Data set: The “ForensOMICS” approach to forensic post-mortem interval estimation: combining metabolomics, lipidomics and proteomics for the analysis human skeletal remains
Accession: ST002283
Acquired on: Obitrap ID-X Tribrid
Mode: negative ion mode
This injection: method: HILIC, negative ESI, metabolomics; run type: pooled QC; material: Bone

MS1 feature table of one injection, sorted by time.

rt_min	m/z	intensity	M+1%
6.53	720.548	5.7e4	-
6.53	900.524	4.8e4	-
6.54	1003.704	9.7e4	68
6.54	1087.499	6.0e4	50
6.54	519.476	5.7e4	42
6.55	858.629	2.5e5	82
6.55	773.611	1.8e5	67
6.55	664.477	7.3e4	48
6.55	1067.794	5.7e4	76
6.55	1020.515	5.7e4	-
6.56	659.511	2.1e5	41
6.56	826.557	1.6e5	65
6.56	717.528	1.3e5	47
6.56	977.687	8.1e4	-
6.56	885.602	7.3e4	61
6.56	844.529	5.3e4	41
6.56	849.547	5.0e4	-
6.57	760.555	8.4e4	63
6.57	469.266	4.7e4	-
6.58	933.595	2.5e5	59
6.58	999.727	1.5e5	-
6.58	535.383	5.2e4	-
6.59	783.574	2.0e5	59
6.59	861.593	5.9e4	-
6.59	907.579	4.8e4	47
6.60	623.534	6.7e4	38
6.61	451.377	6.4e4	36
6.63	559.344	1.8e5	-
6.63	841.566	1.1e5	61
6.63	831.631	8.3e4	-
6.63	517.298	6.4e4	37
6.65	623.450	2.5e5	36
6.65	983.733	1.8e5	62
6.65	724.607	1.2e5	-
6.65	753.548	1.0e5	-
6.65	640.441	6.9e4	41
6.65	714.578	5.2e4	-
6.65	613.422	4.8e4	45
6.66	1025.745	1.3e5	65
6.66	1000.731	9.3e4	-
